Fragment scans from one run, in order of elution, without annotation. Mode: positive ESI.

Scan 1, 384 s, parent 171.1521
55.0554	26
65.0327	3
67.0562	4
72.0455	100
83.0868	33
89.0723	97
111.0825	4
147.9457	4
171.1519	92

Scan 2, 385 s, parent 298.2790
55.0553	14
56.0506	17
67.0554	15
69.0710	12
79.0554	7
81.0710	12
82.0663	6
83.0867	4
93.0715	6
95.0870	10
121.1024	4
250.2567	10
262.2563	6
280.2676	100

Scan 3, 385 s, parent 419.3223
51.9824	6
57.0710	52
59.9254	6
71.0866	92
85.1023	55
103.9994	8
149.0257	100
164.8202	8
187.9716	8
243.7623	8

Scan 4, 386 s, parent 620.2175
123.1493	3
208.0598	3
405.2739	3
486.1523	4
487.1645	8
501.1811	4
502.1881	11
546.1811	5
561.2006	38
605.1937	5
614.4206	3
620.2164	100

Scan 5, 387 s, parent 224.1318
58.0662	13
60.0819	8
79.0554	26
91.0556	20
93.0713	79
97.9706	7
113.9654	24
119.0510	9
121.0668	26
141.9611	16
155.9773	6
159.9709	12
165.0573	40
224.1314	100

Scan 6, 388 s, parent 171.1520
55.0553	25
69.0710	5
72.0455	100
83.0869	22
89.0723	77
107.0878	3
171.1517	93

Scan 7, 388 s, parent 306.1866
94.8655	6
95.0871	7
113.0612	6
123.0825	7
126.1061	8
150.0699	14
151.0778	100
152.8887	6
162.0695	11
191.1094	17
235.1057	6
255.1414	7
288.1751	9
306.1870	53

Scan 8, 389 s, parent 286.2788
55.0553	12
56.0506	14
57.0710	7
67.0554	12
69.0710	9
79.0554	5
81.0710	8
82.0663	4
83.0867	5
93.0713	6
95.0868	6
238.2565	10
250.2566	6
268.2674	100

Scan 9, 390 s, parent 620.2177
54.0372	4
121.1431	4
294.0826	5
308.2548	5
487.1642	7
502.1910	11
561.2003	31
620.2184	100

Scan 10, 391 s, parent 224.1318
58.0662	13
60.0819	10
79.0554	24
91.0556	18
93.0713	65
113.9655	21
119.0511	8
121.0666	23
141.9607	12
155.9771	5
159.9718	14
165.0571	43
200.9750	6
224.1315	100

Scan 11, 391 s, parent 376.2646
57.0710	44
125.0730	5
126.0567	4
208.1481	2
209.1316	12
218.1318	3
219.1157	3
275.1792	7
292.2072	7
293.1901	9
302.1909	15
376.2646	100

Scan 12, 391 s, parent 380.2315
69.0710	23
75.0274	57
81.0709	7
92.0542	25
95.0867	13
111.1185	9
123.0824	10
151.0776	100
177.0936	8
191.1096	37
230.1610	50
242.1605	9
271.1723	13
380.2360	22

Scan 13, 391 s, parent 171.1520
55.0553	20
72.0455	100
83.0867	30
89.0723	90
111.0820	4
171.1517	94

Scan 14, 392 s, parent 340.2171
57.0710	100
81.0713	9
119.0870	9
121.1029	10
133.1030	21
147.1189	14
161.0988	8
175.1154	8
211.1353	18
217.1623	8
221.1202	9
249.1888	14
267.2002	30
295.1953	46

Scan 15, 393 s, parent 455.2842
55.0553	6
57.0346	15
57.0710	4
67.0552	5
69.0710	8
71.0867	6
83.0867	7
95.0871	7
97.1025	9
98.9857	95
155.0127	100
173.0238	16
229.0506	21
452.3561	3

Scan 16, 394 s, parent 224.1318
58.0663	15
60.0819	8
72.9382	7
79.0554	25
91.0556	17
93.0713	67
97.9700	7
113.9655	22
119.0512	11
121.0667	26
141.9608	13
159.9717	13
165.0573	39
224.1316	100

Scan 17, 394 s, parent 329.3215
57.0710	9
71.0866	4
95.0870	5
98.9856	24
268.2674	100
329.3221	18

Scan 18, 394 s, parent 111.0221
55.0553	6
70.0661	9
83.0613	3
87.0054	4
88.0056	100
97.0111	44

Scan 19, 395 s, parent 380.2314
69.0710	17
75.0274	62
81.0714	6
92.0542	19
95.0871	14
111.1185	8
123.0822	10
139.1140	6
151.0778	100
191.1097	34
230.1608	42
242.1611	9
271.1711	8
380.2314	22

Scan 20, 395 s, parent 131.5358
69.0710	6
79.0000	5
86.0977	100
88.0056	74
97.0111	33
115.9660	12
116.9738	3

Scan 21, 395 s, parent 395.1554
57.0710	4
107.0508	100
147.0460	3
153.0573	15
177.0573	24
183.0681	13
195.0683	44
207.0691	4
271.1263	4
283.1022	4
289.1122	15
301.1120	38
377.2666	23
378.2705	10

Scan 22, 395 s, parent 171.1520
55.0553	22
72.0455	100
83.0869	27
89.0722	77
111.0815	3
129.9108	3
171.1517	86

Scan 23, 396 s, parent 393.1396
57.0709	18
107.0507	11
147.0460	6
149.0258	10
167.0364	10
179.0365	48
197.0475	10
243.1536	4
275.1789	6
287.0947	30
292.2065	6
299.0956	39
302.1913	8
376.2644	100

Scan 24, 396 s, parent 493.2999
57.0346	7
67.0553	13
69.0709	8
81.0711	17
93.0712	9
95.0872	16
98.9857	100
109.1030	11
121.1029	13
135.1186	8
155.0129	59
173.0235	14
229.0507	13
247.2454	9

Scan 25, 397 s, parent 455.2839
55.0554	5
57.0346	15
57.0710	8
69.0710	9
71.0865	6
83.0870	7
95.0872	4
97.1026	6
98.9857	100
155.0127	89
173.0239	14
229.0503	20
359.2891	3
381.2466	5

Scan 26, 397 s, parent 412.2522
57.0347	5
57.0710	16
62.0611	24
71.0865	11
77.0731	5
86.8950	5
95.0866	10
209.2465	6
221.7877	6
271.2302	100
350.8910	7

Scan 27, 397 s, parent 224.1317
58.0662	16
60.0819	8
79.0554	25
91.0556	19
93.0713	63
113.9653	26
119.0510	7
121.0667	24
141.9608	13
155.9769	7
159.9713	15
165.0571	40
200.9750	6
224.1313	100

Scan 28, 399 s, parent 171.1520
55.0553	19
72.0455	92
83.0868	27
89.0722	83
100.1140	4
171.1517	100

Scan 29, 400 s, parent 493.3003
57.0346	8
67.0552	14
79.0554	9
81.0711	15
93.0713	7
95.0869	13
98.9857	100
121.1026	12
135.1188	10
155.0126	73
173.0234	17
229.0505	11
247.0615	7
247.2455	8

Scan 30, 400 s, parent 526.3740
57.0709	9
67.0553	12
69.0710	18
81.0712	20
88.0407	15
93.0711	9
95.0872	16
105.0716	9
109.1029	11
121.1029	9
142.0284	100
149.0982	13
341.3102	17
367.3403	12

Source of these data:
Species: Mus musculus
Acquired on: Q Exactive
Dataset: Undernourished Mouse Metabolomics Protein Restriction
